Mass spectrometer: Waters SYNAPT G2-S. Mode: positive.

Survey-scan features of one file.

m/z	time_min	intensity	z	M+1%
118.057	6.99	8.5e1	-	-
334.221	7.00	2.5e2	-	-
187.121	7.00	1.8e2	-	-
229.100	7.00	1.4e2	-	-
124.948	7.00	1.2e2	-	-
241.880	7.00	1.2e2	-	-
125.977	7.00	1.1e2	-	-
334.225	7.01	2.4e2	-	-
231.094	7.01	1.3e2	-	-
199.089	7.03	4.3e2	-	-
229.136	7.03	2.4e2	-	-
317.050	7.03	1.5e2	-	-
122.052	7.03	1.2e2	-	-
282.902	7.03	1.1e2	-	-
98.978	7.03	5.9e1	-	-
140.988	7.04	9.9e1	-	-
313.908	7.04	9.4e1	-	-
170.972	7.05	1.8e2	-	-
157.997	7.05	1.2e2	-	-
216.126	7.06	2.5e2	-	-
144.074	7.06	1.7e2	-	-
158.954	7.06	1.6e2	-	-
273.162	7.06	1.3e2	-	-
233.069	7.06	1.2e2	-	-
90.969	7.06	1.1e2	-	-
172.106	7.06	7.4e1	-	-
199.087	7.08	3.2e2	-	-
214.137	7.08	2.1e2	-	-
110.002	7.08	1.7e2	-	-
150.119	7.08	1.6e2	-	-
133.057	7.08	9.4e1	-	-
331.844	7.08	9.0e1	-	-
105.945	7.08	8.4e1	-	-
131.922	7.09	2.2e2	-	-
118.079	7.09	2.2e2	-	-
195.998	7.09	1.9e2	-	-
140.960	7.09	1.7e2	-	-
239.088	7.09	1.3e2	-	-
199.142	7.09	1.1e2	-	-
218.923	7.10	2.4e2	-	-
161.006	7.10	2.4e2	-	-
192.933	7.10	1.9e2	-	-
99.961	7.10	1.7e2	-	-
236.937	7.10	1.6e2	-	-
245.133	7.10	1.3e2	-	-
114.999	7.10	1.2e2	-	-
259.148	7.11	4.0e2	-	-
195.907	7.11	3.7e2	-	-
192.942	7.11	3.1e2	-	-
548.375	7.11	3.1e2	-	-
105.025	7.11	1.4e2	-	-
156.957	7.11	1.3e2	-	-
101.933	7.11	1.2e2	-	-
191.935	7.11	3.2e2	-	-
230.886	7.11	2.7e2	-	-
209.923	7.11	2.6e2	-	-
293.106	7.11	1.1e2	-	-
118.025	7.11	1.0e2	-	-
60.978	7.11	1.0e2	-	-
124.081	7.11	8.3e1	-	-
115.048	7.11	8.2e1	-	-
171.143	7.12	2.9e2	-	-
172.128	7.12	2.3e2	-	-
184.880	7.12	1.4e2	-	-
117.927	7.12	9.7e1	-	-
152.973	7.12	6.8e1	-	-
541.273	7.13	4.0e2	-	-
219.049	7.13	2.9e2	-	-
137.957	7.15	3.3e2	-	-
158.956	7.15	2.7e2	-	-
277.091	7.15	1.8e2	-	-
271.112	7.15	1.6e2	-	-
174.122	7.15	1.6e2	-	-
95.965	7.15	1.2e2	-	-
130.001	7.16	2.3e2	-	-
201.881	7.16	2.0e2	-	-
76.998	7.16	1.5e2	-	-
229.102	7.16	8.3e1	-	-
429.242	7.19	2.3e2	-	-
118.059	7.19	9.8e1	-	-
261.127	7.20	2.4e2	-	-
174.143	7.20	2.0e2	-	-
111.961	7.20	1.8e2	-	-
284.294	7.20	1.7e2	-	-
131.944	7.20	1.5e2	-	-
241.879	7.20	1.0e2	-	-
125.979	7.22	2.6e2	-	-
114.083	7.22	2.0e2	-	-
171.094	7.22	1.9e2	-	-
570.330	7.23	1.6e2	-	-
182.183	7.23	1.4e2	-	-
163.032	7.23	1.4e2	-	-
199.174	7.23	1.1e2	-	-
192.142	7.23	9.0e1	-	-
216.124	7.24	2.6e2	-	-
312.324	7.24	1.6e2	-	-
547.348	7.26	2.6e2	-	-
208.939	7.26	2.1e2	-	-
247.890	7.26	1.6e2	-	-
145.029	7.26	1.5e2	-	-
